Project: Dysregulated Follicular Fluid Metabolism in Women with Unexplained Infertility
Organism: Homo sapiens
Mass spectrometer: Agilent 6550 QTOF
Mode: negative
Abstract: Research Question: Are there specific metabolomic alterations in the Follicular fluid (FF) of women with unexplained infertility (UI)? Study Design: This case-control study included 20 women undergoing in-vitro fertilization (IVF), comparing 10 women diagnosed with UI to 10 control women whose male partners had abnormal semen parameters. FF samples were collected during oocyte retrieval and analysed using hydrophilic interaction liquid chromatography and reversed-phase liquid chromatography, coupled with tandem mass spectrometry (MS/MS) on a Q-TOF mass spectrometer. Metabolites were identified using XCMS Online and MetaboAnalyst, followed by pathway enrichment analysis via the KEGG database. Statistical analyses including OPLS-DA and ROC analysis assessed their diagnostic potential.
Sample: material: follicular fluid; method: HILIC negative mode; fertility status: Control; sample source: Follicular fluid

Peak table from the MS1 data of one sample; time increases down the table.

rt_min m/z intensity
17.96 685.000 6.8e2
17.96 372.100 6.4e2
17.96 891.014 6.2e2
17.96 779.011 5.8e2
17.96 128.996 5.6e2
17.96 746.997 5.6e2
17.96 712.990 5.0e2
17.96 809.013 4.8e2
17.96 861.020 4.6e2
17.96 461.156 4.6e2
17.98 125.942 9.2e2
17.98 193.974 8.2e2
17.98 610.995 6.4e2
17.98 841.010 6.3e2
17.98 825.008 6.2e2
17.98 711.008 4.8e2
17.99 327.197 1.0e3
17.99 733.004 7.8e2
17.99 724.074 6.5e2
17.99 856.995 6.2e2
17.99 653.005 5.9e2
17.99 897.012 5.9e2
17.99 794.998 5.6e2
18.03 965.023 6.7e2
18.03 753.006 6.5e2
18.03 803.011 6.4e2
18.03 925.017 6.3e2
18.03 622.996 6.0e2
18.03 949.004 5.7e2
18.03 604.999 5.5e2
18.03 572.065 5.3e2
18.03 783.008 5.3e2
18.03 997.028 4.4e2
18.08 817.008 7.5e2
18.08 310.984 7.4e2
18.08 839.001 7.3e2
18.08 945.005 6.9e2
18.08 905.018 6.0e2
18.08 749.001 5.6e2
18.08 513.172 4.8e2
18.10 815.016 7.3e2
18.10 415.138 6.3e2
18.10 245.091 6.3e2
18.10 677.006 5.6e2
18.10 991.021 5.5e2
18.10 967.015 5.2e2
18.10 528.993 4.7e2
18.10 999.029 4.5e2
18.12 195.971 9.0e2
18.12 789.002 7.1e2
18.12 931.016 6.9e2
18.12 412.211 6.9e2
18.12 422.100 6.6e2
18.12 606.990 6.3e2
18.12 805.001 6.3e2
18.12 765.011 6.1e2
18.12 173.824 6.0e2
18.12 741.003 5.6e2
18.12 955.021 5.6e2
18.12 737.524 5.1e2
18.12 654.990 5.1e2
18.12 956.995 4.8e2
18.16 289.062 1.1e3
18.16 792.996 7.9e2
18.16 801.017 7.5e2
18.16 721.000 7.2e2
18.16 433.161 6.9e2
18.16 722.996 6.6e2
18.16 846.996 6.0e2
18.16 864.987 5.8e2
18.16 731.512 5.4e2
18.18 327.187 8.5e2
18.18 738.995 8.0e2
18.18 813.004 7.0e2
18.18 144.965 6.7e2
18.18 797.006 6.4e2
18.18 769.007 6.1e2
18.18 933.013 6.0e2
18.18 927.019 5.9e2
18.18 822.988 5.3e2
18.18 496.984 5.2e2
18.18 829.118 5.0e2
18.21 123.946 9.8e2
18.21 755.002 7.1e2
18.21 843.006 6.9e2
18.21 671.001 6.3e2
18.21 372.113 6.0e2
18.21 304.055 5.8e2
18.21 455.163 5.6e2
18.21 558.994 5.5e2
18.21 919.006 5.5e2
18.21 409.262 5.4e2
18.21 682.995 5.4e2
18.21 818.613 4.7e2
18.27 415.049 8.2e2
18.27 881.002 7.1e2
18.27 530.990 5.5e2
18.27 845.000 5.4e2
18.27 698.997 5.3e2
18.27 639.012 5.3e2
18.27 872.992 5.2e2
18.27 977.007 5.1e2
18.27 479.163 5.1e2
18.27 879.018 5.1e2
18.27 152.031 5.1e2
18.27 989.004 4.9e2
18.29 697.002 8.2e2
18.29 391.096 7.4e2
18.29 323.068 7.4e2
18.29 923.013 6.4e2
18.29 939.015 6.1e2
18.29 358.086 6.1e2
18.29 891.000 5.9e2
18.29 943.020 5.9e2
18.29 703.479 5.7e2
18.29 997.004 5.5e2
18.29 622.988 5.4e2
18.29 492.979 4.8e2
18.30 660.993 7.6e2
18.30 717.005 7.6e2
18.30 646.990 7.3e2
18.30 685.012 7.2e2
18.30 778.993 6.7e2
18.30 793.008 6.7e2
18.30 837.002 6.4e2
18.30 318.088 6.3e2
18.30 556.209 6.1e2
18.30 831.012 6.0e2
18.30 925.019 5.9e2
18.30 811.001 5.8e2
18.30 749.010 5.7e2
18.30 971.017 5.5e2
18.30 612.996 5.5e2
18.30 905.001 5.5e2
18.30 961.019 5.3e2
18.34 620.996 8.5e2
18.34 217.021 7.9e2
18.34 915.010 7.0e2
18.34 763.013 6.5e2
18.34 830.998 6.4e2
18.34 783.019 6.4e2
18.34 658.983 6.3e2
18.34 514.198 5.8e2
18.34 979.015 5.3e2
18.38 255.042 1.1e3
18.38 801.006 8.3e2
18.38 664.086 7.6e2
18.38 624.998 7.5e2
18.38 821.011 6.9e2
18.38 375.095 6.7e2
18.38 879.006 5.8e2
18.38 935.010 5.5e2
18.38 429.182 4.9e2
18.38 759.000 4.9e2
18.41 431.164 1.2e3
18.41 617.037 7.4e2
18.41 746.995 6.5e2
18.41 903.007 5.9e2
18.41 298.150 5.5e2
18.41 949.030 4.7e2
18.47 777.006 6.9e2
18.47 372.102 6.9e2
18.47 929.014 6.9e2
18.47 637.062 6.7e2
18.47 372.128 6.5e2
18.47 604.999 6.4e2
18.47 263.047 6.2e2
18.47 618.995 6.0e2
18.47 313.091 5.8e2
18.47 644.994 5.2e2
18.48 327.193 1.0e3
18.48 289.064 1.0e3
18.48 689.001 7.7e2
18.48 841.003 7.5e2
18.48 702.997 7.5e2
18.48 792.993 7.4e2
18.48 419.117 7.2e2
18.48 957.017 7.0e2
18.48 608.988 7.0e2
18.48 909.022 6.7e2
18.48 829.118 6.4e2
18.48 514.978 6.4e2
18.48 829.010 6.4e2
18.48 773.001 6.2e2
18.48 901.013 6.0e2
18.48 694.996 5.6e2
18.48 424.084 5.6e2
18.48 953.024 5.4e2
18.50 473.162 1.1e3
18.50 570.997 7.5e2
18.50 502.196 7.0e2
18.50 790.998 6.3e2
18.50 629.373 6.3e2
18.50 670.993 6.2e2
18.50 883.009 6.0e2
18.50 495.056 5.4e2
18.54 153.015 9.8e2
18.54 995.016 6.6e2
18.54 714.992 5.9e2
18.54 607.018 5.8e2
18.54 601.233 4.8e2
18.56 829.003 6.5e2
18.56 740.990 5.8e2
18.56 927.008 5.3e2
18.56 941.011 5.0e2
18.56 989.020 4.8e2
18.60 840.518 7.9e2
18.60 374.082 7.7e2
18.60 803.003 7.4e2
18.60 332.079 6.9e2
18.60 787.006 6.8e2
18.60 913.016 6.4e2
18.60 174.054 5.2e2
18.60 711.090 4.7e2
18.64 370.111 9.5e2
18.64 147.005 8.2e2
18.64 449.164 8.2e2
18.64 884.995 7.3e2
18.64 895.014 7.0e2
18.64 560.996 6.7e2
18.64 993.007 5.6e2
18.66 817.523 1.2e3
18.66 333.097 8.6e2
18.66 742.996 8.5e2
18.66 656.990 8.0e2
18.66 871.008 7.3e2
18.66 842.529 7.2e2
18.66 807.004 6.7e2
18.66 893.009 6.4e2
18.66 873.011 6.3e2
18.66 885.012 6.2e2
18.66 747.005 6.0e2
18.66 919.004 5.9e2
18.66 401.072 5.7e2
18.66 922.996 5.5e2
18.66 626.986 4.9e2
18.66 951.561 4.9e2
18.68 370.115 9.3e2
18.68 588.999 7.5e2
18.68 617.052 7.3e2
18.68 546.988 6.9e2
18.68 671.004 6.7e2
18.68 455.165 6.5e2
18.68 495.293 6.5e2
18.68 267.141 6.3e2
18.68 658.981 6.0e2
18.68 955.014 5.7e2
18.72 163.000 1.2e3
18.72 781.008 8.0e2
18.72 835.007 7.5e2
18.72 372.109 7.3e2
18.72 751.000 6.7e2
18.72 868.548 6.7e2
18.72 836.995 6.6e2
18.72 883.004 6.5e2
18.72 740.975 6.1e2
18.72 328.028 6.0e2
18.72 951.019 5.7e2
18.72 499.156 5.6e2
18.72 108.898 5.4e2
18.72 939.025 5.4e2
18.72 586.985 5.3e2
18.75 710.999 7.8e2
18.75 637.002 6.8e2
18.75 678.990 6.7e2
18.75 509.551 6.6e2
18.75 953.009 6.4e2
18.75 822.999 5.9e2
18.75 931.012 5.7e2
18.75 973.024 5.3e2
18.75 850.630 5.0e2
18.80 340.037 1.1e3
18.80 704.998 9.5e2
18.80 738.991 7.5e2
18.80 820.999 7.2e2
18.80 688.995 7.0e2
18.80 729.002 6.5e2
18.80 694.987 6.3e2
18.80 855.011 6.2e2
18.80 472.162 6.1e2
18.80 479.164 6.0e2
18.80 797.538 5.5e2
18.80 564.988 4.6e2
18.84 847.564 1.1e3
18.84 283.037 1.0e3
18.84 831.007 7.2e2
18.84 604.999 6.8e2
18.84 745.527 6.7e2
18.84 716.991 6.5e2
18.84 727.002 6.2e2
18.84 870.557 5.2e2
18.84 137.027 4.9e2
18.84 568.998 4.6e2
18.86 327.191 1.1e3
18.86 118.026 8.3e2
18.86 769.001 6.8e2
18.86 672.997 6.5e2
18.86 889.003 6.5e2
18.86 712.998 6.4e2
18.86 810.999 5.8e2
18.86 422.100 5.7e2
18.88 793.522 1.6e3
18.88 845.553 1.2e3
18.88 360.113 7.9e2
18.88 310.982 6.4e2
18.88 895.006 6.3e2
18.88 524.990 6.0e2
18.88 626.991 5.5e2
18.89 333.095 8.9e2
18.89 844.629 8.5e2
18.89 771.003 7.6e2
18.89 442.097 7.6e2
18.89 877.011 7.1e2
18.89 783.375 6.9e2
18.89 690.991 6.7e2
18.89 791.002 6.7e2
18.89 714.994 6.4e2
18.89 496.987 6.0e2
18.89 939.009 5.2e2
18.93 796.535 1.1e3
18.93 752.997 7.8e2
18.93 872.997 7.7e2
18.93 773.007 7.3e2
18.93 857.008 6.9e2
18.93 911.011 6.9e2
18.93 649.021 5.5e2
18.93 608.980 5.4e2
18.93 985.018 4.6e2
18.97 425.079 1.1e3
18.97 277.045 7.9e2
18.97 391.089 7.4e2
18.97 419.118 7.3e2
18.97 875.013 6.2e2
18.97 510.989 5.6e2
18.97 900.996 5.6e2
18.97 985.003 5.4e2
19.01 327.193 1.3e3
19.01 125.896 1.3e3
19.01 119.014 9.8e2
19.01 660.995 8.8e2
19.01 849.006 7.8e2
19.01 737.001 7.7e2
19.01 851.010 7.7e2
19.01 893.012 7.1e2
19.01 869.007 7.0e2
19.01 637.063 6.5e2
19.01 809.008 6.4e2
19.01 957.011 6.2e2
19.01 859.027 5.9e2
19.01 742.526 5.8e2
19.01 584.995 5.7e2
19.01 404.133 5.1e2
19.05 146.021 1.5e3
19.05 670.997 8.6e2
19.05 495.292 8.4e2
19.05 815.015 7.6e2
19.05 846.999 7.2e2
19.05 740.995 7.1e2
19.05 965.014 6.8e2
19.05 108.898 6.8e2
19.05 710.986 6.7e2
19.05 667.001 6.5e2
19.05 596.985 6.5e2
19.05 871.027 6.3e2
19.05 948.999 6.2e2
19.07 675.000 9.2e2
19.07 867.004 7.3e2
19.07 682.995 7.1e2
19.07 445.167 6.3e2
19.07 658.992 5.9e2
19.07 916.994 5.9e2
19.07 971.022 5.9e2
19.07 619.002 5.3e2
19.08 190.994 9.6e2
19.08 318.089 6.9e2
19.08 375.098 6.8e2
19.08 358.083 6.7e2
19.08 915.016 6.5e2
19.08 574.999 6.5e2
19.08 513.170 6.3e2
19.08 889.014 6.3e2
19.08 664.990 6.0e2
19.08 979.022 5.6e2
19.12 795.532 1.5e3
19.12 617.053 8.4e2
19.12 217.021 8.4e2
19.12 656.997 8.1e2
19.12 383.168 7.5e2
19.12 528.991 6.7e2
19.12 542.991 6.2e2
19.12 629.374 5.7e2
19.12 689.463 5.7e2
19.12 981.009 5.7e2
19.12 909.007 5.6e2
19.12 557.001 5.4e2
19.16 330.079 1.2e3
19.16 386.140 1.2e3
19.16 887.017 8.2e2
19.16 825.012 7.5e2
19.16 749.007 7.4e2
